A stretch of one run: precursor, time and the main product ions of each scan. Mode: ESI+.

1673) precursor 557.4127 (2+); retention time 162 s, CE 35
**MAIN PEAKS, 15-100%** 117.0906	133.0856	173.4599	177.1117	221.1379	309.1899	428.7628
**OTHER PEAKS, 0-15%** 109.1934	110.4084	120.9941	125.9961	131.8251	134.0890	162.0777	177.1199	178.1153	199.6262	221.6399	243.1513	304.9726	319.4307	360.0823	425.7779	432.5173	798.9147	809.8873

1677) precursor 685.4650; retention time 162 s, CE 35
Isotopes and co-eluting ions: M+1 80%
**MAIN PEAKS, 15-100%** 89.0594	597.3750	685.4640
**OTHER PEAKS, 0-15%** 99.0515	117.0641	134.0328	150.1346	249.1813	280.0660	350.3518	399.1010

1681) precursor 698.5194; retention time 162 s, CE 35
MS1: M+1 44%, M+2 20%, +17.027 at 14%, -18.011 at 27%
**MAIN PEAKS, 15-100%** 81.0514	81.0702	93.0701	95.0857	109.1017	124.0543	157.1008	272.3143	324.2819	335.2599	383.2434	426.9173	450.4087

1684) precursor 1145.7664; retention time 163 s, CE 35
**MAIN PEAKS, 15-100%** 1145.7684
**OTHER PEAKS, 0-15%** 181.1141	226.1136	344.9580	461.1890	474.8347	484.2657	567.3809	619.7813	954.7029

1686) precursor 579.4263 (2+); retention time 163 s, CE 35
**MAIN PEAKS, 15-100%** 133.0856	173.4618	177.1118	199.1249	221.1379
**OTHER PEAKS, 0-15%** 111.1166	117.0907	131.0699	155.0989	221.6398	229.6513	252.3552	265.1640	309.1905	313.3096	319.4764	341.4758	353.2166	357.3358	359.1716	450.7775	459.2901	460.2011	557.8953	570.9116	635.3840	679.4125	696.4342	723.4384	740.4620	784.4886	828.5186	832.6307	920.6829	965.6916	1008.7401

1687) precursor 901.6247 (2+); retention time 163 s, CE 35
**MAIN PEAKS, 15-100%** 147.3423	147.3519	147.3616	147.3715	147.3812	165.0169	173.4585	177.1117	219.7372	221.1383	221.6401	341.3419	353.2162	489.9323	894.1083	1233.3135
**OTHER PEAKS, 0-15%** 147.3896	147.5105

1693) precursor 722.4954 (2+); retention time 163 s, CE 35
**MAIN PEAKS, 15-100%** 147.3634	173.4566	173.4663	227.2001	228.2036
**OTHER PEAKS, 0-15%** 125.5216	127.9658	133.0858	140.4797	147.3322	147.3427	147.3534	147.3723	147.3827	147.3935	168.4154	230.6158	295.9569	366.3978	436.8747	456.0904	464.4449	500.2699	514.6576	535.4705	577.3193	609.2734	722.4915	852.4229	913.6852	930.3050

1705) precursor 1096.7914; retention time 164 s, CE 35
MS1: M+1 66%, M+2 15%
**MAIN PEAKS, 15-100%** 115.0368	117.0908	127.0499	133.0856	134.1179	152.9650	177.0241	189.1423	192.2464	235.8913	279.9223	297.7769	301.7168	327.0652	361.3964	361.7950	379.1676	379.9708	393.1407	404.6798	491.7761	721.8660	967.4781	1080.7698

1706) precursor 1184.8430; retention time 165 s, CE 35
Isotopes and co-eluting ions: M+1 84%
**MAIN PEAKS, 15-100%** 133.0854	141.9238	150.0423	265.1351	279.8474	286.0372	295.7818	315.1472	358.6532	699.7254	798.5872

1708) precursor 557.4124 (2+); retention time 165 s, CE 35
**MAIN PEAKS, 15-100%** 133.0857	173.4595	177.1118
**OTHER PEAKS, 0-15%** 117.0907	122.4814	134.0886	199.1253	214.4104	221.1381	257.7262	259.2951	263.5125	305.2526	305.2763	353.9453	446.4888	456.8728	567.6252	680.4111	710.3517

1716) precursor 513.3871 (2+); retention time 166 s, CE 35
**MAIN PEAKS, 15-100%** 133.0856	173.4584	177.1119	221.1380	327.2009	328.2046	384.2359	591.3578
**OTHER PEAKS, 0-15%** 102.0673	117.0907	131.0700	134.0890	155.0986	175.0963	178.1150	199.1251	239.1485	243.1511	265.1642	283.1747	309.1911	313.3100	397.2443	459.2801	496.3917	503.3060	504.8737	547.3321	608.3826	635.3849	652.4102	679.4104	696.4364	788.6089	815.6070	832.6337

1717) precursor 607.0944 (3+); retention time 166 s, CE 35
**MAIN PEAKS, 15-100%** 173.4545	173.4636	177.1117	199.1247	207.6382	221.1379	477.2282	503.2438	506.2916	562.3176	592.6821	687.7425	1573.1952
**OTHER PEAKS, 0-15%** 154.8424	160.0901	163.1227	166.8036	202.2818	213.1463	215.1105	218.1778	257.0507	371.2686	382.0420	458.5739	474.3019	900.8915

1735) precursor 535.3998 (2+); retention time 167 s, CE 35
**MAIN PEAKS, 15-100%** 133.0855	173.4592	177.1118	184.0728	537.3362	589.8175
**OTHER PEAKS, 0-15%** 104.1065	104.4780	111.6651	114.3928	115.3154	126.5608	131.0700	134.9915	137.2871	192.6467	194.6765	235.5282	256.3024	329.4787	352.7963	358.3219	374.4221	409.4055	637.3873	691.1481	806.2104	846.6131

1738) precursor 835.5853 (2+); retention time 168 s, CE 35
**MAIN PEAKS, 15-100%** 173.4573	173.4669	177.1118	199.1253	221.1382	265.1635	341.3415	355.7914	828.0735	1257.9021	1313.7985	1389.9829
**OTHER PEAKS, 0-15%** 175.0961	178.1154	237.0424	283.1757	309.1911	353.2154	356.2948	385.3689	397.2419	783.5768	827.5714	837.0861	1005.6222	1093.6700	1137.6973	1181.7238	1213.8857	1214.9043	1218.0197	1258.8959	1270.7668	1345.9586	1390.9799	1478.0280

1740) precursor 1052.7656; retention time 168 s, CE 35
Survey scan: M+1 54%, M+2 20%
**MAIN PEAKS, 15-100%** 104.1066	126.9362	133.0857	169.8737	176.9867	244.7551	605.2747

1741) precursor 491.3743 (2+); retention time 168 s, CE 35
**MAIN PEAKS, 15-100%** 133.0856	173.4620	177.1118	221.1381
**OTHER PEAKS, 0-15%** 100.0755	102.0671	104.6932	117.0905	121.4569	121.4740	131.0701	134.0891	136.1008	164.6307	172.4374	175.4064	196.1261	199.1249	221.6394	222.5822	244.5806	276.0466	299.9049	302.4904	305.1409	335.7000	347.5130	362.7249	409.4830	517.8967	544.0524

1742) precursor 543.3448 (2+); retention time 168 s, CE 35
**MAIN PEAKS, 15-100%** 104.1066	147.3552	147.3652	173.4557	173.4648	227.1275	506.3585	508.3711	513.8077	543.3434	982.5805
**OTHER PEAKS, 0-15%** 106.3538	115.5120	115.8070	119.7178	122.4801	127.5717	140.5085	147.3356	147.3457	147.3763	147.3943	164.8887	189.9592	204.9541	245.1377	263.8299	477.0945	507.3627	990.7190

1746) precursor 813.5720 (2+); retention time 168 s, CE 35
**MAIN PEAKS, 15-100%** 173.4619	177.1118	178.1149	184.0730	221.1381	341.3402	797.5516	806.0614	815.0739	843.2933	1138.6982	1300.5438	1346.9767
**OTHER PEAKS, 0-15%** 154.4090	158.4187	184.5030	191.6698	230.1534	264.9559	265.1664	342.3448	795.8590	1592.6628

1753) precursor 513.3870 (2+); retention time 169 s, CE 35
**MAIN PEAKS, 15-100%** 133.0857	173.4629	177.1119	199.1251	221.1382	327.2009	328.2046
**OTHER PEAKS, 0-15%** 102.0673	117.0909	134.0889	155.0986	173.4537	175.0965	239.1489	243.1515	265.1643	283.1738	313.3086	353.2163	357.3369	384.2360	384.7375	496.3932	503.3061	547.3320	591.3580	635.3824	636.3875	652.4106	679.4119	696.4355	697.4406	771.5801	788.6071	832.6307	877.6660

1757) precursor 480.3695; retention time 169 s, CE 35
**MAIN PEAKS, 15-100%** 68.0888	71.0853	83.0853	85.0281	85.1009	89.0594	104.1067	133.0854	139.9491	149.0231	184.0727	195.1233	196.8013	239.1482	339.2896	340.8110	462.4091

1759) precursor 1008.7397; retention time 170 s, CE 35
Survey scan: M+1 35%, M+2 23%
**MAIN PEAKS, 15-100%** 104.0390	124.1309	133.0856	177.1117	198.1661	324.3154	357.3373	706.1707	810.3960	958.5613

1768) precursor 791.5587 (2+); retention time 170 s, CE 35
**MAIN PEAKS, 15-100%** 133.0856	173.4561	173.4658	177.1118	221.1381	791.5640
**OTHER PEAKS, 0-15%** 134.0889	161.6056	175.0969	178.1148	199.1250	221.6384	229.6512	236.2559	265.1644	283.1749	309.1904	341.3412	385.3666	525.3566	546.5816	592.3578	610.5258	624.8755	783.0450	783.5507	865.9193	960.5959	1049.6426	1119.6688	1136.6938	1137.6957	1256.8971	1300.9263	1344.9674	1345.9562

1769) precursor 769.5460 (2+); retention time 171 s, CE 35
**MAIN PEAKS, 15-100%** 133.0856	173.4621	177.1118	221.1379	769.5467
**OTHER PEAKS, 0-15%** 131.0701	199.1252	229.6508	243.1514	251.6642	265.1646	297.3154	309.1903	341.3418	353.2165	371.2280	385.3671	397.2432	761.0286	761.5336	828.5104	899.5433	960.5892	961.5937	1004.6219	1048.6488	1092.6608	1124.8132	1168.8574	1169.8531	1212.8737	1213.8743	1256.8900	1257.8921	1301.9296	1539.4224

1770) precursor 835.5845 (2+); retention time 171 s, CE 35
**MAIN PEAKS, 15-100%** 173.4579	173.4669	177.1119	184.0730	221.1379
**OTHER PEAKS, 0-15%** 149.6665	152.5400	165.7339	165.7430	175.0966	181.6290	199.1253	222.5087	232.2887	232.5176	283.1746	309.1909	395.9471	413.6993	506.8864	635.3899	687.1174	827.5751	1225.7520	1389.9855	1390.9806

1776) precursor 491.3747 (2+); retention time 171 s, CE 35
**MAIN PEAKS, 15-100%** 133.0855	173.4563	173.4660	177.1118	221.1379	362.2220
**OTHER PEAKS, 0-15%** 97.1009	102.0671	117.0908	124.0800	131.0699	134.0889	155.0991	199.1250	239.1489	243.1503	265.1642	283.1743	309.1902	318.1938	331.7367	362.7235	415.2541	455.7421	459.2800	482.8614	503.3069	504.3120	547.3309	548.3345	591.3564	635.3831	652.4122	788.6151	872.3687	944.3508

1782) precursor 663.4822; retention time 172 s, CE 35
**MAIN PEAKS, 15-100%** 327.0777	383.1401	439.2029	495.2663	551.3280	607.3878	628.4637
**OTHER PEAKS, 0-15%** 141.1514

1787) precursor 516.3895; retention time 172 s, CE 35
**MAIN PEAKS, 15-100%** 73.9435	79.0351	134.1318	155.9258	183.1792	350.8757	394.3126	516.3922

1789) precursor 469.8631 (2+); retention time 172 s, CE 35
**MAIN PEAKS, 15-100%** 133.0856	173.4592	177.1118	221.1381	283.1748	284.1782	340.2092	452.3663	503.3065
**OTHER PEAKS, 0-15%** 97.1008	117.0903	124.0806	134.0889	141.1098	151.0960	155.0987	161.6454	162.6412	172.1521	177.6137	178.1151	199.1250	230.9637	237.5791	243.1506	251.9925	313.3106	340.7107	425.1879	450.6075	458.8261	459.2804	547.3310	591.3585	761.5141	864.9091

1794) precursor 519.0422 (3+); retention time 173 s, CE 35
**MAIN PEAKS, 15-100%** 133.0856	173.4632	177.1120	221.1377
**OTHER PEAKS, 0-15%** 133.7208	137.5683	147.9707	160.8495	161.8713	199.1251	222.1992	257.1650	265.1642	278.0563	282.8235	353.2170	426.0403	635.3817	760.2336	831.1593

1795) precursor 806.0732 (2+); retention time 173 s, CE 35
**MAIN PEAKS, 15-100%** 173.4584	806.0718	1566.0879
**OTHER PEAKS, 0-15%** 134.1851	135.1246	144.0306	177.1122	209.6039	210.7659	232.6657	255.3851	391.7071	433.8865	439.5596	454.4296	463.6876	503.3001	515.0598	666.3614	1158.7271	1259.1486	1600.7865

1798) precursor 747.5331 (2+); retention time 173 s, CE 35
**MAIN PEAKS, 15-100%** 133.0856	173.4626	177.1117	341.3416	747.5349
**OTHER PEAKS, 0-15%** 130.5110	131.0704	140.7178	143.7635	161.1163	175.0967	183.6242	199.1247	221.1382	265.1634	291.7420	304.0027	309.1900	315.4216	353.2174	385.3679	623.3741	626.2316	648.6133	739.5165	1092.6743	1125.8280	1169.8417

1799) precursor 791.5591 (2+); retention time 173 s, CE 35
**MAIN PEAKS, 15-100%** 133.0857	173.4611	177.1117
**OTHER PEAKS, 0-15%** 149.1985	149.7554	159.0438	214.1971	221.1374	241.7796	260.2667	385.3679	524.4749	529.1927	732.6348	783.0444	1004.6162	1256.8926	1552.9485

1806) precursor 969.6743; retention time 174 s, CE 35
**MAIN PEAKS, 15-100%** 969.6649
**OTHER PEAKS, 0-15%** 168.1731	203.0456	296.8468	580.2016	687.6827

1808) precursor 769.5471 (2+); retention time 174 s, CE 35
**MAIN PEAKS, 15-100%** 133.0856	173.4594	177.1119	221.1381	341.3414	769.5455
**OTHER PEAKS, 0-15%** 131.0699	147.3591	175.0961	199.1248	229.6513	243.1511	265.1645	283.1762	309.1908	353.2161	355.7942	385.3679	397.2431	441.2685	761.0322	761.5343	872.5445	960.5951	1004.6195	1037.7755	1048.6418	1124.8259	1136.6912	1180.7126	1213.8700	1256.9044	1257.9011	1300.9224	1301.9260	1345.9581

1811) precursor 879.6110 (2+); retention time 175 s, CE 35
**MAIN PEAKS, 15-100%** 173.4567	173.4663	881.6133
**OTHER PEAKS, 0-15%** 148.5958	158.3697	162.5103	175.4949	198.7200	204.9492	211.2044	245.7562	285.4011	296.3430	328.0036	340.4520	446.0975	862.3538	881.1180	1685.7065

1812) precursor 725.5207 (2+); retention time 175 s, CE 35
**MAIN PEAKS, 15-100%** 133.0856	173.4561	173.4658	177.1118	221.1380	341.3409
**OTHER PEAKS, 0-15%** 175.0965	178.1151	199.1250	243.1518	251.6646	265.1646	283.1750	297.3151	309.1908	385.3696	445.4825	535.4544	717.0029	717.5076	725.5197	784.4865	828.5105	829.5172	899.5427	916.5716	943.5681	950.1932	1004.6161	1036.7673	1124.8264	1168.8416	1169.8473	1212.8738	1213.8826	1256.9011

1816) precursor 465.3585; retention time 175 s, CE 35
**MAIN PEAKS, 15-100%** 73.9587	86.9716	272.9047	348.3253	465.3571

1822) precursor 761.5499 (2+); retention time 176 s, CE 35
**MAIN PEAKS, 15-100%** 133.0856	173.4565	173.4662	177.1123	761.5505	1477.0243	1478.0352
**OTHER PEAKS, 0-15%** 148.1588	149.4311	149.9510	220.3336	235.1814	348.4335	415.9194	468.5939	578.1245	640.8402	947.5236

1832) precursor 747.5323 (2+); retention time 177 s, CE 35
**MAIN PEAKS, 15-100%** 133.0856	173.4594
**OTHER PEAKS, 0-15%** 128.1768	132.3659	133.4027	144.8291	154.8694	163.7155	167.5623	175.0969	177.1118	221.1385	336.8099	361.7803	641.8291	654.7387	747.5385	1075.0642	1169.8608

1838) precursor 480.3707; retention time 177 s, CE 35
**MAIN PEAKS, 15-100%** 71.0852	89.0594	95.0964	103.0386	128.0186	133.0857	239.1487	251.7264	257.8867	309.3654	372.0146	404.1918	435.3689

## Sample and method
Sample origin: Homo sapiens
MS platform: Obitrap ID-X Tribrid
Study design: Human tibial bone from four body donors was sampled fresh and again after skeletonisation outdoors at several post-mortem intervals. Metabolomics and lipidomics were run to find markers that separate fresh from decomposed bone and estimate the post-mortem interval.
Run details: clinical group: deceased body donor; method: reversed-phase C18, positive ESI, lipidomics; material: tibial bone; time: 2-10 days (fresh, pre-placement); decomposition stage: Fresh
Project: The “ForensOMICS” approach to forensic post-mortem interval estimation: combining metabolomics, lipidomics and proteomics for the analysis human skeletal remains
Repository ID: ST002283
